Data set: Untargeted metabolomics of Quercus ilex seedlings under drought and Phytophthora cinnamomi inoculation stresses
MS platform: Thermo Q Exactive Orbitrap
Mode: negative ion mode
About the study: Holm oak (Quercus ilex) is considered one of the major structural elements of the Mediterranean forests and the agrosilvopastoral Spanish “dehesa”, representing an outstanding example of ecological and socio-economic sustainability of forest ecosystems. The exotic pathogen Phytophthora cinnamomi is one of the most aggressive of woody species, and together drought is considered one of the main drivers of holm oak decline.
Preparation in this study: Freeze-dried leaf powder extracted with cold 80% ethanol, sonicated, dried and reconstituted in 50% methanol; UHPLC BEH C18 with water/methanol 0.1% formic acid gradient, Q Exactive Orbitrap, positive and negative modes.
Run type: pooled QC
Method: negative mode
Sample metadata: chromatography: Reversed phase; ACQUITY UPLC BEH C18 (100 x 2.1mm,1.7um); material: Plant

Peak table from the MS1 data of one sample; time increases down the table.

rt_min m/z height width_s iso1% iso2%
6.76 445.1685 1.0e7 4 18 4
6.76 491.2833 6.1e6 5 26 -
6.76 423.2959 4.7e6 5 26 -
6.78 836.5875 1.4e8 4 49 14
6.78 904.5730 1.3e7 4 53 13
6.78 826.5569 1.0e7 5 45 39
6.78 888.5570 6.1e6 3 47 13
6.79 521.2593 7.9e6 4 26 -
6.82 573.1791 1.3e7 8 26 6
6.84 377.1812 2.4e7 4 18 3
6.84 91.0035 6.4e6 30 - -
6.84 509.2228 6.0e6 5 23 -
6.86 113.9886 7.4e6 7 - -
6.87 100.9334 5.8e6 7 - -
6.89 505.1926 5.0e7 8 25 -
6.90 113.9886 7.2e6 3 - -
6.91 96.9695 2.0e7 4 - -
6.91 445.2437 9.4e6 4 25 -
6.91 495.1499 6.8e6 3 25 -
6.97 481.2284 5.1e6 4 23 -
6.98 521.2593 6.5e6 3 25 -
7.00 949.6695 2.7e7 4 58 18
7.00 507.2076 1.4e7 4 24 -
7.00 593.1291 7.1e6 4 32 9
7.00 491.2832 6.6e6 7 24 5
7.00 423.2959 5.2e6 9 22 5
7.01 521.2014 6.5e6 3 30 -
7.04 183.1023 8.6e6 3 10 -
7.04 653.1502 5.3e6 4 35 -
7.05 569.2594 1.9e7 3 32 6
7.07 491.1918 5.5e6 4 27 -
7.08 519.2073 1.8e7 7 25 -
7.08 267.1235 1.6e7 4 15 -
7.08 481.1708 1.3e7 4 23 5
7.08 623.1396 5.4e6 4 39 9
7.08 587.1948 5.4e6 6 26 6
7.09 445.2437 8.1e6 4 23 -
7.11 477.1972 2.3e7 4 24 5
7.11 545.1843 5.3e6 3 25 -
7.16 543.2072 5.6e6 3 29 -
7.18 491.2130 1.9e7 5 24 4
7.19 535.2022 6.8e6 5 30 -
7.22 373.1498 9.8e6 4 19 3
7.22 100.9334 7.1e6 21 - -
7.22 441.1372 5.3e6 4 20 -
7.24 112.9854 3.4e8 51 - -
7.26 493.2289 4.9e7 4 23 5
7.26 561.2156 1.1e7 4 26 5
7.29 100.9334 7.0e6 5 - -
7.33 625.2854 7.3e6 3 37 8
7.34 507.2074 4.1e8 4 25 5
7.34 575.1949 6.9e7 4 25 5
7.34 595.2750 2.8e7 4 34 9
7.34 559.1784 1.5e7 4 26 5
7.34 497.1790 1.2e7 4 23 27
7.35 91.0035 5.8e6 5 4 -
7.38 112.9854 3.4e8 7 - -
7.38 491.2129 3.0e7 5 25 -
7.38 559.1999 1.1e7 6 26 -
7.38 100.9334 7.3e6 5 - -
7.44 493.2290 1.5e8 4 25 5
7.44 561.2156 5.1e7 4 26 5
7.44 447.2217 1.0e7 4 23 5
7.44 545.1996 6.2e6 4 23 -
7.44 483.1997 6.1e6 4 27 28
7.44 461.2022 5.3e6 4 25 -
7.45 269.1391 1.6e7 4 16 -
7.45 113.9886 8.3e6 16 - -
7.45 91.0035 6.6e6 9 - -
7.46 633.3481 5.1e6 3 37 -
7.48 185.1180 1.5e8 4 11 -
7.48 253.1054 1.7e7 3 12 -
7.48 321.0925 6.4e6 3 13 -
7.48 445.2437 5.6e6 4 26 -
7.53 100.9334 8.4e6 11 - -
7.55 521.2230 1.1e7 5 25 5
7.57 635.1396 1.1e7 3 36 9
7.60 494.2319 4.7e6 5 21 3
7.61 91.0035 5.4e6 9 - -
7.64 112.9854 3.5e8 18 - -
7.67 375.1654 1.7e7 3 17 3
7.67 509.2228 6.8e6 5 24 11
7.67 130.9439 5.5e6 23 - -
7.67 443.1528 5.4e6 3 18 3
7.68 569.2231 7.4e6 4 30 7
7.75 91.0035 6.1e6 10 - -
7.76 405.2851 4.7e6 5 22 -
7.78 361.1862 8.2e6 4 20 -
7.78 173.1180 4.7e6 3 - -
7.79 445.2437 7.7e6 5 26 -
7.79 130.9439 5.8e6 8 - -
7.82 100.9334 9.7e6 16 - -
7.85 559.2750 7.3e6 4 29 -
7.87 113.9886 8.1e6 20 - -
7.95 445.2437 9.6e6 4 24 3
7.95 384.9346 9.3e6 84 - -
7.97 407.3009 1.4e7 4 24 4
7.97 475.2882 5.9e6 4 24 4
7.97 739.1658 5.0e6 4 39 13
7.98 113.9886 7.9e6 10 - -
7.98 130.9439 6.5e6 14 - -
7.98 91.0035 6.0e6 9 - -
8.02 227.1286 1.8e7 4 13 -
8.06 242.1759 1.5e7 4 13 -
8.06 327.2171 7.1e6 4 20 -
8.09 130.9439 6.3e6 3 - -
8.12 695.4000 9.2e6 4 40 9
8.12 113.9886 7.7e6 3 - -
8.13 763.3875 4.9e6 4 40 13
8.14 96.9694 2.1e7 51 - -
8.16 112.9854 3.6e8 34 - -
8.16 164.9567 8.2e6 56 - -
8.16 91.0035 5.5e6 4 - -
8.16 445.2437 5.1e6 5 24 -
8.17 130.9439 6.9e6 6 - -
8.21 841.4579 5.9e6 5 45 15
8.21 91.0035 5.2e6 4 - -
8.23 113.9886 8.3e6 9 - -
8.23 781.1763 7.4e6 7 49 14
8.31 130.9439 7.0e6 8 - -
8.32 112.9854 3.6e8 4 - -
8.32 331.2484 9.8e6 4 19 -
8.34 91.0035 5.5e6 27 - -
8.36 695.4001 3.0e7 4 41 11
8.36 763.3874 1.0e7 4 43 12
8.36 113.9886 8.2e6 6 - -
8.36 329.2327 5.6e6 4 19 -
8.42 112.9854 3.6e8 10 2 -
8.47 130.9439 7.7e6 10 - -
8.53 113.9886 8.1e6 6 - -
8.60 113.9886 8.3e6 6 - -
8.61 823.1869 1.4e7 3 48 15
8.62 293.1756 8.8e7 4 19 2
8.62 361.1627 1.1e7 4 21 -
8.69 391.3060 5.8e6 5 21 3
8.71 130.9439 8.8e6 12 - -
8.76 112.9854 3.9e8 21 2 -
8.76 823.1868 1.3e7 4 47 13
8.77 577.2856 5.4e6 3 33 -
8.77 91.0035 5.4e6 5 - -
8.84 100.9334 1.6e7 61 - -
8.87 116.9283 1.7e7 245 - -
8.87 113.9886 8.5e6 5 - -
8.88 130.9439 1.1e7 7 - -
8.88 91.0035 5.5e6 6 - -
8.91 100.9334 1.7e7 4 - -
8.94 839.4422 6.0e6 3 50 -
8.98 841.4586 4.9e7 4 48 15
8.98 909.4455 1.5e7 4 47 13
8.99 249.9633 5.2e6 23 - -
9.06 166.9934 6.2e6 16 - -
9.07 248.9601 1.2e8 24 - -
9.07 841.4586 4.6e7 3 47 15
9.07 909.4455 1.3e7 3 52 14
9.09 559.2750 7.0e6 12 30 -
9.13 695.4000 1.4e7 4 39 9
9.14 112.9854 4.0e8 13 2 -
9.14 394.2958 6.9e7 3 24 3
9.14 174.9558 1.7e7 153 - -
9.14 530.2700 1.0e7 3 26 -
9.18 91.0035 5.2e6 15 - -
9.22 695.4000 1.4e7 3 43 11
9.25 100.9334 1.9e7 20 - -
9.30 100.9334 2.0e7 6 - -
9.30 130.9439 1.1e7 14 - -
9.32 112.9854 3.9e8 13 2 -
9.36 113.9886 8.5e6 9 - -
9.43 130.9439 1.1e7 4 - -
9.43 825.4631 5.5e6 3 46 -
9.47 100.9334 2.0e7 7 - -
9.55 130.9439 1.2e7 11 - -
9.55 91.0035 4.7e6 13 - -
9.56 112.9854 3.8e8 8 - -
9.58 100.9334 2.0e7 7 - -
9.67 422.3270 1.2e7 3 26 -
9.71 293.2120 1.9e7 3 18 -
9.71 113.9886 9.0e6 3 - -
9.72 297.1524 1.1e7 7 18 4
9.72 91.0035 5.2e6 8 - -
9.77 113.9886 9.1e6 14 - -
9.79 250.1445 5.3e6 3 - -
9.90 100.9334 2.2e7 19 - -
9.94 130.9439 1.3e7 20 - -
9.95 265.1477 4.3e7 3 12 4
9.98 297.1524 6.6e6 6 16 4
10.02 721.3642 2.4e7 3 40 11
10.02 311.1682 1.8e7 13 18 5
10.02 113.9886 9.1e6 11 - -
10.02 789.3516 5.7e6 3 39 11
10.03 130.9439 1.3e7 7 - -
10.06 100.9334 2.3e7 10 - -
10.10 721.3642 1.8e7 3 39 10
10.10 789.3516 4.7e6 5 - -
10.12 297.2429 8.8e6 3 20 -
10.13 130.9439 1.3e7 4 - -
10.17 559.3118 4.4e7 3 30 7
10.17 130.9439 1.4e7 7 - -
10.17 627.2990 1.1e7 2 31 -
10.17 113.9886 8.8e6 3 - -
10.20 100.9334 2.4e7 5 - -
10.20 562.3143 7.0e6 3 27 -
10.22 309.1737 1.4e7 4 15 -
10.27 559.3116 3.6e7 3 29 6
10.27 627.2989 8.5e6 3 33 -
10.28 130.9439 1.4e7 5 - -
10.28 485.2750 5.1e6 5 29 5
10.29 325.1839 7.8e7 13 19 4
10.29 393.1712 7.0e6 13 20 2
10.31 311.1682 1.6e7 7 19 4
10.36 100.9334 2.5e7 12 - -
10.36 353.1997 8.2e6 3 16 -
10.37 130.9439 1.3e7 3 - -
10.37 113.9886 8.4e6 3 - -
10.40 561.3271 6.6e6 2 29 -
10.43 113.9886 9.2e6 5 - -
10.44 397.2258 4.9e6 3 21 -
10.45 339.1992 5.1e6 15 22 5
10.48 130.9439 1.4e7 16 - -
10.48 561.3270 4.9e6 3 - -
10.51 699.3796 4.7e6 5 35 -
10.54 100.9334 2.5e7 6 - -
10.56 113.9886 8.9e6 11 - -
10.60 540.3298 6.7e6 2 27 -
10.63 455.3524 6.3e6 3 - -
10.66 100.9334 2.5e7 9 - -
10.66 293.1790 1.6e7 3 15 5
10.66 481.2566 6.6e6 3 25 -
10.67 113.9886 8.8e6 4 - -
10.77 100.9334 2.5e7 11 - -
10.79 113.9886 9.2e6 6 - -
10.79 481.2566 7.1e6 3 23 -
10.90 96.9695 2.0e7 5 - -
10.92 100.9334 2.6e7 6 - -
10.92 130.9439 1.4e7 5 - -
10.96 339.1993 8.1e6 7 22 5
11.01 115.9204 5.2e6 194 - -
11.04 113.9886 7.5e6 7 - -
11.05 174.9558 2.2e7 63 - -
11.09 96.9694 2.3e7 13 - -
11.12 100.9334 2.5e7 4 - -
11.16 509.2874 6.7e6 3 27 5
11.23 96.9694 2.4e7 9 - -
11.24 100.9334 2.5e7 14 - -
11.28 174.9558 2.1e7 7 - -
11.35 130.9439 1.2e7 27 - -
11.38 96.9695 2.6e7 10 - -
11.39 100.9334 2.2e7 28 - -
11.61 384.9348 8.7e6 186 - -
11.62 174.9558 2.2e7 27 - -
11.62 452.9222 6.0e6 146 9 -
11.66 378.9178 6.3e6 166 - -
11.68 316.9474 1.6e7 163 6 -
11.79 96.9695 3.1e7 3 - -
11.80 174.9558 2.2e7 4 - -
11.81 130.9439 1.1e7 10 - -
11.87 100.9334 1.9e7 11 - -
11.89 130.9439 1.0e7 6 - -
11.98 174.9558 2.2e7 17 - -
12.00 96.9695 3.3e7 15 - -
12.00 130.9439 9.7e6 9 - -
12.10 113.9887 7.0e6 52 - -
12.14 130.9439 1.0e7 6 1 -
12.15 174.9558 2.1e7 6 - -
12.15 100.9334 1.7e7 71 - -
12.15 113.9886 7.7e6 11 - -
12.26 130.9439 8.9e6 4 - -
12.34 254.9261 1.0e7 128 - -
12.34 113.9886 7.6e6 4 - -
12.41 130.9439 8.7e6 34 - -
12.48 113.9886 8.0e6 10 - -
12.53 96.9695 3.8e7 5 - -
12.60 113.9886 7.7e6 6 - -
12.61 180.9728 2.1e7 213 - -
12.65 113.9886 8.4e6 4 - -
12.69 232.9441 8.9e6 135 3 3
12.69 322.9133 7.9e6 118 4 -
12.74 390.9007 5.0e6 116 - -
12.87 158.9783 7.4e6 99 - -
12.95 96.9694 4.1e7 5 - -
12.98 164.9567 2.2e7 147 - -
13.03 96.9695 5.2e7 11 - -
13.03 130.9439 7.1e6 7 - -
13.06 174.9558 3.1e7 52 - -
13.07 310.9305 7.4e6 173 - -
13.09 130.9439 6.4e6 5 - -
13.11 174.9558 3.7e7 3 3 1
13.11 242.9431 1.2e7 173 5 -
13.13 248.9091 5.8e6 21 - -
13.15 226.9272 6.7e6 16 3 2
13.18 112.9854 4.6e8 205 - -
13.18 192.9931 5.0e6 7 4 -
13.19 96.9695 6.2e7 9 - -
13.21 130.9439 6.4e6 6 - -
13.21 78.9589 5.8e6 9 - -
13.22 113.9886 1.7e7 27 - -
13.23 96.9694 7.2e7 6 - -
13.23 100.9334 1.2e7 5 - -
13.25 78.9589 6.1e6 5 - -
13.25 325.1837 4.8e6 8 18 -
13.26 197.9629 9.5e6 7 - -
13.28 134.8944 1.2e7 4 - -
13.28 212.9105 6.5e6 4 - -
13.28 174.8285 6.4e6 4 - -
13.28 248.8489 4.8e6 3 - -
13.29 112.9854 2.5e9 5 2 -
13.29 226.9782 2.6e8 3 4 1
13.29 110.9756 1.8e8 3 1 11
13.29 197.8076 8.8e7 2 - -
13.29 195.8105 6.8e7 2 - -
13.29 170.8330 3.2e7 4 6 49
13.29 168.8359 2.2e7 4 - -
13.29 210.9621 1.8e7 4 3 -
13.29 273.8267 1.4e7 2 - -
13.29 153.8683 1.1e7 3 - -
13.29 155.8654 6.9e6 3 - -
13.29 154.9280 4.7e6 5 - -
13.33 78.9589 1.0e7 2 - -
13.34 132.8676 8.5e6 3 - -
13.38 134.8646 5.7e6 12 - -
13.39 132.8676 9.2e6 11 - -
13.41 96.9694 1.3e8 7 - -
13.41 221.9465 6.4e6 14 4 2
13.42 78.9589 1.1e7 9 - -
13.45 96.9694 1.3e8 14 - -
13.45 204.9020 5.5e6 60 - -
13.67 96.9694 1.2e8 10 - -
13.67 78.9589 9.8e6 12 - -
13.69 96.9600 1.4e7 9 - -
13.69 113.9887 6.1e6 11 - -
13.91 96.9600 1.4e7 33 - -
13.91 113.9886 6.2e6 5 - -
13.98 113.9887 5.8e6 15 - -
13.99 96.9694 1.0e8 12 - -
14.14 96.9694 9.5e7 7 - -
14.14 78.9589 7.8e6 30 - -
14.24 91.0036 7.7e6 61 - -
14.25 113.9887 6.1e6 11 - -
14.33 96.9695 9.0e7 11 - -
14.40 113.9886 5.6e6 3 - -
14.52 113.9886 6.0e6 7 1 -
14.66 113.9886 6.4e6 12 - -
14.66 96.9600 5.3e6 8 - -
14.75 78.9588 5.2e6 9 - -
14.77 96.9695 7.7e7 20 - -
14.77 113.9886 6.1e6 4 - -
14.81 78.9589 5.9e6 6 - -
14.82 91.0036 7.7e6 24 - -
